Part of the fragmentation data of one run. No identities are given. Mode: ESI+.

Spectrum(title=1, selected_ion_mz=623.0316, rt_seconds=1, x=np.array([623.0323, 540.0043, 477.9864, 558.0158, 475.9896, 455.9836, 393.9624, 413.9705, 415.9659, 541.0052, 331.9420, 351.9511, 289.9298, 457.9816, 329.9486, 478.9828, 395.9605]), height=np.array([999, 778, 276, 237, 160, 149, 143, 94, 89, 78, 60, 56, 40, 36, 35, 34, 34]))

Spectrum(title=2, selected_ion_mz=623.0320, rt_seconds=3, x=np.array([623.0320, 540.0045, 477.9850, 558.0150, 393.9640, 475.9883, 455.9821, 413.9712, 415.9676, 541.0045, 331.9435, 351.9502, 289.9306, 457.9781, 373.9562]), height=np.array([999, 657, 240, 219, 148, 139, 124, 91, 86, 79, 69, 42, 38, 37, 34]))

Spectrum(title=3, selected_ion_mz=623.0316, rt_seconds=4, x=np.array([623.0314, 540.0035, 477.9861, 558.0146, 393.9641, 475.9894, 455.9840, 415.9660, 413.9704, 541.0057, 331.9425, 351.9515, 457.9781, 289.9301]), height=np.array([999, 745, 281, 212, 165, 141, 122, 102, 95, 94, 76, 70, 43, 39]))

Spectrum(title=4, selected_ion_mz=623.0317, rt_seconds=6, x=np.array([623.0322, 540.0041, 477.9846, 558.0149, 475.9890, 393.9639, 455.9834, 415.9663, 413.9709, 541.0057, 331.9439, 457.9776, 289.9308, 478.9826, 351.9522]), height=np.array([999, 780, 251, 250, 164, 147, 116, 104, 102, 80, 71, 44, 42, 41, 39]))

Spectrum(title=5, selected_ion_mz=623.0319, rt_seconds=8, x=np.array([623.0316, 540.0042, 477.9861, 558.0159, 393.9635, 475.9909, 455.9825, 413.9699, 415.9658, 541.0059, 331.9436, 351.9516, 289.9316, 457.9771]), height=np.array([999, 769, 281, 248, 169, 160, 142, 106, 92, 91, 79, 57, 44, 43]))

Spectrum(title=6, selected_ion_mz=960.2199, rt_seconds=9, x=np.array([644.0120, 339.1840, 341.1980, 645.0125, 357.1942, 340.1856, 646.0138, 342.2038, 358.1960, 343.2150, 836.1226, 836.6685]), height=np.array([999, 645, 237, 200, 159, 98, 65, 37, 26, 24, 23, 21]))

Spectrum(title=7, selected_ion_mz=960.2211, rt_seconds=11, x=np.array([644.0107, 339.1836, 341.1958, 645.0118, 340.1868, 357.1932, 343.2135, 344.1840, 342.2026, 90.9451, 345.2303]), height=np.array([999, 505, 177, 157, 122, 90, 54, 26, 25, 24, 21]))

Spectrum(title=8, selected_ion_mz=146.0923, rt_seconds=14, x=np.array([146.0925, 87.0103, 144.0768, 128.0432, 88.0140, 102.0607, 130.0589, 60.0431, 101.0160, 99.9934, 104.8693, 129.0512, 99.9503, 100.0430, 62.9103, 82.0318]), height=np.array([999, 906, 332, 79, 54, 40, 31, 30, 27, 26, 26, 25, 24, 24, 18, 18]))

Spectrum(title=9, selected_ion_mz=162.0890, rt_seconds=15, x=np.array([162.0892, 102.0606, 103.0078, 160.0732, 84.9943, 116.0777, 114.0617, 96.0490, 100.9876, 85.9978, 115.0650, 101.0299, 142.0585, 103.0629, 160.1084, 60.0424, 88.0414, 118.0605, 144.0764, 94.0305, 137.9731, 58.0256, 70.9769, 128.0810, 121.0611, 72.9922, 81.0230, 83.0387, 120.0036, 82.9771, 101.9819, 101.9469, 137.0129, 73.0512, 120.9971, 99.9706]), height=np.array([999, 305, 229, 163, 124, 123, 76, 40, 30, 22, 19, 18, 17, 15, 15, 13, 12, 12, 12, 12, 11, 11, 10, 10, 10, 9, 9, 9, 9, 9, 8, 8, 8, 8, 8, 7]))

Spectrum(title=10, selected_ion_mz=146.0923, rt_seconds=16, x=np.array([87.0105, 146.0923, 144.0771, 104.8688, 128.0427, 60.0420, 119.8919, 58.0281, 88.0149, 102.0596, 62.9108, 102.8714, 72.0443, 100.0443, 114.0246, 130.0579, 86.9579]), height=np.array([999, 992, 410, 62, 52, 46, 42, 41, 39, 36, 36, 36, 32, 27, 25, 22, 21]))

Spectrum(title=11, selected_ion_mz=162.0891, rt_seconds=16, x=np.array([162.0892, 102.0602, 103.0085, 116.0779, 160.0724, 84.9944, 114.0636, 96.0499, 115.0645, 142.0628, 84.0465, 128.0793, 60.9906, 117.0795, 133.0033, 116.0421, 144.0247, 86.0265, 118.9610, 125.0187, 103.0655, 72.9913, 98.0620, 101.9466, 102.9840, 88.0435, 100.9491, 115.0337, 137.0155, 60.9111, 59.0361, 133.0235, 68.0139, 97.0534, 91.0224, 130.0581]), height=np.array([999, 299, 166, 137, 108, 57, 33, 30, 24, 22, 22, 20, 18, 18, 17, 15, 14, 13, 13, 13, 13, 12, 12, 12, 12, 12, 12, 12, 12, 11, 11, 11, 11, 10, 10, 10]))

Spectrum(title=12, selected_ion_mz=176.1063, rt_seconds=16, x=np.array([174.0906, 176.1061, 128.0797, 88.9900, 84.9950, 117.0259, 114.0623, 112.0830, 111.0162, 97.0582, 156.0782, 84.0450, 88.0055, 98.0644, 96.0497, 116.0783, 82.0305, 103.0321, 89.0286, 97.0428, 129.0792, 115.0668, 83.0160, 161.0188, 172.9643, 92.8686]), height=np.array([999, 531, 184, 159, 132, 112, 93, 75, 73, 64, 55, 48, 41, 35, 34, 32, 31, 27, 24, 22, 22, 21, 21, 20, 20, 20]))

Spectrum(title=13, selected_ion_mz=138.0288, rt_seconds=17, x=np.array([138.0289, 94.0326, 92.0167, 93.0242, 110.0302, 77.9985, 96.0121, 79.0062, 65.0005, 95.0357, 136.0130, 119.0071, 110.0063, 125.0193, 80.0119, 65.9978]), height=np.array([999, 488, 375, 176, 144, 143, 81, 78, 39, 34, 33, 33, 29, 27, 19, 11]))

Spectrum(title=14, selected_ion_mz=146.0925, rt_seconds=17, x=np.array([87.0111, 146.0926, 144.0766, 144.0198, 112.9997, 88.0120, 128.0438, 119.8895, 103.9779, 128.0198, 100.9867, 137.9061, 111.9908, 78.9615, 123.9894, 102.0602, 114.9943]), height=np.array([999, 667, 412, 133, 120, 110, 103, 76, 74, 69, 67, 66, 64, 62, 61, 59, 49]))

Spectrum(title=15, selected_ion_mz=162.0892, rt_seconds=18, x=np.array([162.0898, 102.0600, 103.0079, 84.9938, 114.0613, 116.0765, 160.0744, 82.9617, 86.0257, 58.0288, 84.9250, 146.0576, 94.0366, 118.0073, 117.0804, 98.0622, 133.0060, 134.0276, 119.9589, 100.9883, 115.0656, 99.9953, 96.0506, 127.9903, 111.0007, 139.9401]), height=np.array([999, 278, 202, 155, 147, 138, 121, 56, 48, 45, 44, 43, 42, 41, 39, 38, 38, 35, 33, 33, 31, 31, 30, 30, 29, 26]))

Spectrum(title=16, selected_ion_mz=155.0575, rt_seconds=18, x=np.array([109.0459, 110.0535, 155.0571, 95.0284, 137.0441, 111.0589, 68.0121]), height=np.array([999, 569, 398, 215, 77, 60, 30]))

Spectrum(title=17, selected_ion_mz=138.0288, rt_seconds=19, x=np.array([138.0287, 94.0324, 92.0168, 110.0298, 93.0243, 77.9982, 96.0128, 79.0059, 136.0127, 125.0208, 80.0144, 95.0357, 65.0004, 110.0050, 66.0073, 119.0088, 97.0453]), height=np.array([999, 488, 409, 117, 114, 105, 92, 77, 39, 33, 32, 30, 19, 14, 12, 11, 11]))

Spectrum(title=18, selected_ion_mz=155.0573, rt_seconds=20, x=np.array([109.0459, 110.0534, 155.0573, 95.0282, 137.0451, 111.0596, 68.0125, 96.0323]), height=np.array([999, 594, 418, 191, 105, 74, 51, 22]))

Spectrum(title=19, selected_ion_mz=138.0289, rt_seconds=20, x=np.array([138.0286, 94.0327, 92.0168, 93.0245, 110.0300, 96.0124, 77.9983, 79.0060, 95.0358, 65.0006, 136.0132, 125.0194, 111.0323, 97.0165, 119.0047, 65.9851, 120.0149, 67.0162]), height=np.array([999, 525, 401, 145, 132, 92, 87, 86, 59, 33, 31, 20, 15, 15, 15, 14, 13, 12]))

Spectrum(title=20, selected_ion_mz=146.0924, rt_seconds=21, x=np.array([144.0549, 143.0482, 87.0090, 146.0928, 144.0749, 115.0250, 128.0246, 103.0232, 117.0275, 123.9856, 84.9255, 142.0392, 104.0279, 118.0310, 77.0035, 101.9890, 105.9740, 121.9909, 91.0219, 93.0243, 137.0203, 88.0143, 119.0563, 78.9653, 101.0125, 102.0190, 113.0002, 83.9825, 102.9820, 111.9908]), height=np.array([999, 490, 401, 401, 362, 313, 205, 201, 134, 131, 121, 100, 98, 93, 83, 82, 76, 73, 66, 58, 58, 58, 58, 57, 57, 56, 54, 49, 49, 49]))

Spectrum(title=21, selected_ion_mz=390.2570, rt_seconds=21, x=np.array([371.1735, 390.2544, 353.1672, 149.0739, 147.0550, 159.0580, 171.0942, 341.1630, 175.0901, 107.0560, 199.0924, 354.1711, 133.0738, 373.1826, 145.0755, 175.0509, 372.1741, 171.0600, 151.0854, 343.1792, 99.0126, 155.0587, 161.0720, 121.0729, 251.1700, 198.0810, 109.0336, 185.0749, 311.1490, 195.0990, 372.2430, 313.1265, 159.0933, 157.0770, 388.2371, 209.1152]), height=np.array([999, 472, 322, 301, 275, 241, 237, 235, 230, 202, 197, 197, 183, 174, 171, 166, 166, 163, 162, 162, 154, 153, 152, 146, 141, 136, 132, 130, 130, 129, 129, 126, 122, 118, 118, 117]))

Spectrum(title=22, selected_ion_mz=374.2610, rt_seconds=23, x=np.array([374.2613, 58.0278, 137.0938, 133.0744, 107.0559, 155.0622, 356.2504, 149.0708, 159.0931, 197.1138, 100.9387, 93.0410, 109.0721, 285.1756, 169.0820, 121.0732, 217.1004, 258.1604, 178.0292, 119.0564, 355.9366, 162.0757, 91.0195, 95.0567, 147.0560, 245.9196, 59.0310, 167.0602, 161.0370, 185.0778, 297.9689, 151.0516, 296.9608, 131.0576, 193.0813, 124.0842]), height=np.array([999, 637, 89, 81, 79, 75, 60, 60, 60, 59, 58, 58, 58, 55, 54, 54, 51, 47, 46, 46, 46, 45, 44, 42, 42, 42, 39, 39, 39, 38, 37, 35, 35, 34, 34, 34]))

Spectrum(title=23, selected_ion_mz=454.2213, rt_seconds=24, x=np.array([137.9959, 299.1880, 281.1779, 215.1259, 253.1796, 271.1911, 227.1259, 300.1919, 317.2022, 147.0907, 145.0755, 211.1327, 133.0750, 159.0927, 183.0952, 201.1072, 197.1150, 169.0781, 189.1047, 121.0744, 185.1117, 135.0901, 171.0930, 282.1822, 263.1630, 187.1287, 93.0373, 254.1844, 184.0999, 119.0576, 199.1288, 157.0793, 173.0735, 119.9819, 137.0699, 213.1450]), height=np.array([999, 480, 284, 180, 178, 176, 162, 156, 142, 138, 132, 121, 116, 116, 107, 100, 79, 76, 74, 68, 67, 64, 64, 64, 61, 60, 56, 56, 55, 53, 53, 53, 53, 52, 52, 50]))

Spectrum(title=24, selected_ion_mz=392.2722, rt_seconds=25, x=np.array([392.2734, 390.2575, 374.2602, 331.1448, 390.1844, 159.0910, 105.0398, 145.0747, 375.2639, 143.0619, 195.0993, 187.0915, 74.0249, 149.0704, 171.0945, 161.0775, 181.0795, 390.2223, 91.0223, 374.1994, 157.0789, 179.0076, 211.1283, 389.1863, 163.0542, 239.0912, 133.0748, 147.0908, 333.1371, 315.1446, 144.0697, 173.0735, 95.0540, 158.0783, 132.9561, 228.1297]), height=np.array([999, 127, 72, 70, 51, 47, 43, 40, 34, 32, 32, 30, 29, 28, 28, 27, 27, 27, 26, 24, 24, 24, 23, 23, 23, 22, 22, 21, 21, 21, 20, 20, 20, 20, 20, 20]))

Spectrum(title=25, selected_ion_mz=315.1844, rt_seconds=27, x=np.array([131.0590, 149.0716, 119.0580, 145.0742, 107.0552, 105.0402, 187.0920, 161.0715, 171.0945, 159.0936, 133.0746, 175.0898, 109.0338, 185.1093, 93.0374, 155.0625, 159.0567, 143.0597, 169.0796, 211.1317, 147.0938, 185.0759, 197.1111, 141.0433, 173.0754, 182.0863, 157.0784, 181.0806, 183.0936, 201.1083, 91.0210, 144.0669, 168.0673, 135.0547, 203.0855, 123.0517]), height=np.array([999, 989, 713, 571, 565, 560, 407, 397, 378, 366, 345, 338, 332, 325, 313, 310, 304, 299, 298, 270, 270, 269, 263, 255, 253, 250, 247, 240, 239, 235, 226, 216, 216, 211, 202, 197]))

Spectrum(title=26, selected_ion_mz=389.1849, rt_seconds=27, x=np.array([389.1851, 371.1730, 387.1674, 359.1684, 369.1583, 341.1635, 147.0560, 187.0913, 353.1696, 159.0568, 331.1353, 195.0891, 323.1532, 199.0887, 372.1772, 357.1618, 373.1869, 109.0711, 175.0892, 123.0527, 135.0538, 161.0713, 354.1665, 95.0531, 209.1113, 135.0142, 131.0590, 139.0878, 119.0560, 96.9979, 163.0523, 183.0294, 267.1520, 223.1290, 137.0728, 207.0970]), height=np.array([999, 361, 293, 150, 97, 95, 79, 65, 65, 59, 59, 55, 53, 53, 53, 51, 49, 48, 45, 45, 43, 42, 42, 41, 41, 41, 40, 39, 39, 38, 38, 38, 37, 37, 36, 36]))

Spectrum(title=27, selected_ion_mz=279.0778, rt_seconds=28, x=np.array([124.0590, 108.0140, 204.0242, 155.9874, 186.0122, 92.0165, 213.0949, 279.0775, 122.0433, 125.0625, 95.0277, 93.0222, 205.0288, 109.0168, 110.0306, 187.0158, 214.0999, 123.0500, 156.9926, 125.0462]), height=np.array([999, 603, 539, 480, 352, 295, 233, 128, 103, 71, 56, 44, 41, 38, 35, 32, 30, 27, 24, 23]))

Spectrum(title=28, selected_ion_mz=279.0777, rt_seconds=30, x=np.array([124.0588, 155.9871, 186.0129, 108.0148, 204.0237, 92.0160, 213.0962, 122.0425, 125.0612, 279.0770, 83.0137, 205.0275, 109.0196, 84.9233, 107.0308, 187.0216, 64.9989, 156.9881, 117.0387, 223.1276, 157.0753, 156.9403, 178.9522, 208.1109, 93.0192, 220.9135, 239.1274, 95.0199, 193.0816, 124.0304]), height=np.array([999, 437, 405, 369, 354, 222, 203, 143, 92, 87, 56, 50, 50, 48, 48, 42, 40, 40, 39, 39, 36, 35, 32, 31, 30, 30, 29, 28, 28, 27]))

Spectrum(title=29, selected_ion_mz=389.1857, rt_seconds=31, x=np.array([389.1853, 387.1688, 371.1794, 227.1229, 369.1570, 145.0730, 357.1535, 135.0164, 353.1655, 158.9928, 225.1129, 159.0445, 315.1428, 132.0582, 125.0320, 135.0551, 360.2119, 162.9796, 121.0370, 149.0738, 211.0940, 168.0730, 227.0559, 359.1423, 201.1186, 300.1735, 329.1197, 355.1757, 142.0616, 202.0776]), height=np.array([999, 647, 155, 116, 115, 95, 90, 89, 87, 86, 81, 75, 71, 71, 70, 63, 63, 62, 60, 60, 60, 59, 58, 57, 56, 56, 55, 55, 54, 54]))

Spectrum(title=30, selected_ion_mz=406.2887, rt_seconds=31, x=np.array([406.2889, 374.2591, 404.2688, 375.2612, 390.2604, 81.0332, 404.2321, 161.0720, 145.0777, 98.0656, 175.0559, 373.2495, 159.0925, 109.0311, 195.0968, 201.1059, 135.0891, 133.0740, 276.1451, 137.0929, 131.0576, 95.0168, 201.0706, 185.0744, 387.1822, 297.1734, 355.1729, 93.0373, 191.0701, 389.1873, 121.0733, 195.0380, 185.1100, 213.1078, 198.9836, 135.0539]), height=np.array([999, 146, 111, 94, 73, 69, 69, 68, 65, 61, 60, 58, 55, 54, 54, 54, 51, 50, 49, 49, 48, 46, 46, 44, 44, 41, 40, 38, 38, 37, 37, 37, 35, 34, 34, 33]))

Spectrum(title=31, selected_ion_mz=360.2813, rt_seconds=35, x=np.array([344.2510, 159.0927, 316.2527, 155.0598, 145.0753, 105.0394, 215.1244, 135.0536, 91.0211, 171.0954, 131.0557, 93.0364, 95.0164, 211.1292, 147.0898, 181.0792, 187.0922, 157.0777, 133.0745, 119.0631, 183.0958, 137.0720, 185.0728, 147.0482, 213.1075, 160.0633, 169.0782, 199.1277, 174.1110, 287.1892, 313.2001, 135.0897, 211.0947, 98.0281, 143.0566, 328.1826]), height=np.array([999, 517, 510, 390, 377, 354, 320, 316, 290, 280, 277, 266, 253, 253, 246, 235, 228, 218, 217, 212, 202, 200, 199, 191, 186, 184, 184, 181, 179, 179, 179, 178, 178, 174, 174, 174]))

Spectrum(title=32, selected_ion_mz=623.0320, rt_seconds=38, x=np.array([623.0323, 540.0037, 477.9853, 558.0162, 393.9638, 475.9900, 455.9829, 331.9438, 415.9662, 413.9708, 541.0057, 351.9495, 289.9303, 457.9789, 269.9218, 395.9589, 478.9861, 291.9272, 373.9574]), height=np.array([999, 899, 349, 266, 217, 195, 167, 116, 113, 109, 107, 84, 59, 55, 46, 41, 40, 40, 39]))

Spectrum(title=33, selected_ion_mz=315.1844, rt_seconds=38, x=np.array([149.0711, 119.0563, 105.0396, 131.0581, 157.0765, 133.0748, 145.0762, 169.0771, 211.1294, 209.1146, 143.0599, 161.0723, 159.0928, 171.0951, 195.0975, 183.0963, 147.0919, 181.0814, 147.0555, 175.0906, 155.0620, 182.0871, 109.0355, 197.1120, 129.0437, 117.0391, 185.1115, 107.0550, 199.0924, 297.1734, 269.1768, 91.0213, 173.0744, 156.0695, 213.1085, 251.1655]), height=np.array([999, 990, 972, 881, 786, 716, 709, 679, 666, 665, 651, 649, 631, 589, 562, 555, 544, 516, 479, 466, 461, 459, 456, 441, 428, 420, 413, 399, 375, 352, 336, 328, 316, 315, 313, 313]))

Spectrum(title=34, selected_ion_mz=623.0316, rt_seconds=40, x=np.array([623.0320, 540.0042, 477.9859, 558.0146, 393.9643, 475.9895, 455.9829, 541.0064, 415.9672, 413.9713, 331.9446, 351.9535, 289.9305, 457.9804, 290.9156]), height=np.array([999, 828, 288, 278, 168, 168, 147, 113, 100, 91, 85, 54, 48, 39, 35]))

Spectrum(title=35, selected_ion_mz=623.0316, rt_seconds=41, x=np.array([623.0316, 540.0035, 477.9852, 558.0141, 475.9885, 393.9629, 455.9828, 413.9704, 415.9654, 541.0081, 331.9431, 351.9509, 289.9313, 457.9800, 353.9465, 478.9817, 291.9267]), height=np.array([999, 836, 306, 234, 185, 161, 135, 115, 100, 95, 77, 74, 59, 50, 38, 36, 35]))

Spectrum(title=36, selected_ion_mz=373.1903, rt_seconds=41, x=np.array([373.1886, 355.1789, 371.1747, 356.1828, 337.1668, 357.1920, 329.2014, 345.1923, 247.9185, 313.1310, 119.0584, 159.0936, 161.1089, 161.0715, 295.1565, 162.0771, 131.0589, 142.0524, 173.1073, 311.9386, 133.0811, 211.1323, 330.2003, 146.0818, 169.0773, 356.2505, 206.0405, 91.0220, 173.0714, 107.0591, 171.0938, 318.1982, 98.0655]), height=np.array([999, 793, 325, 162, 131, 64, 41, 40, 33, 32, 31, 28, 28, 27, 27, 26, 25, 25, 25, 25, 25, 25, 25, 24, 23, 22, 22, 21, 21, 20, 20, 20, 20]))

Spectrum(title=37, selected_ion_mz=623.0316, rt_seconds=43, x=np.array([623.0316, 540.0040, 477.9854, 558.0149, 393.9634, 475.9889, 455.9830, 415.9661, 413.9699, 541.0053, 331.9442, 351.9511, 457.9774, 289.9318, 269.9236, 290.9155, 353.9465, 559.0188]), height=np.array([999, 838, 288, 250, 187, 182, 152, 127, 115, 96, 87, 64, 51, 47, 40, 39, 39, 38]))

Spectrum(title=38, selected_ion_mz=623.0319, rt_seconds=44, x=np.array([623.0319, 540.0045, 477.9853, 558.0150, 393.9633, 475.9904, 455.9815, 413.9709, 415.9661, 331.9442, 541.0065, 351.9517, 289.9308, 478.9854, 269.9247, 457.9798, 353.9478, 290.9149, 395.9588]), height=np.array([999, 851, 297, 254, 174, 166, 146, 108, 95, 91, 87, 61, 49, 46, 44, 42, 41, 37, 36]))

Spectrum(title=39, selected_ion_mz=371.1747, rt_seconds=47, x=np.array([371.1762, 353.1620, 355.1771, 337.1649, 369.1938, 120.9490, 271.9167, 327.1460, 354.1686, 297.9802, 100.9414, 247.9130, 145.0754, 228.9538, 248.9417, 193.1028, 169.0778, 109.0382, 188.8972, 81.0377, 327.1795, 355.9526, 137.0779, 206.9047]), height=np.array([999, 470, 342, 131, 97, 85, 77, 66, 61, 59, 59, 59, 54, 54, 54, 51, 50, 46, 46, 46, 45, 45, 43, 43]))

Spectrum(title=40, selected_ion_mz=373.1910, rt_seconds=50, x=np.array([373.1875, 355.1778, 371.1716, 337.1675, 353.1644, 121.0736, 331.9468, 315.1435, 225.1087, 159.0924, 192.9217, 338.1755, 354.1661, 161.0766, 133.0744, 261.0725, 149.0747, 191.0882, 356.1863, 165.0947, 202.9483, 371.2206, 251.9101, 191.0499, 147.0921, 114.9781, 355.9458]), height=np.array([999, 312, 291, 167, 136, 87, 85, 81, 78, 74, 65, 65, 64, 64, 58, 57, 55, 54, 54, 52, 51, 51, 50, 48, 48, 46, 46]))

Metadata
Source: Lobophytum sp.
MS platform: maXis
Material: soft coral extract
Dataset: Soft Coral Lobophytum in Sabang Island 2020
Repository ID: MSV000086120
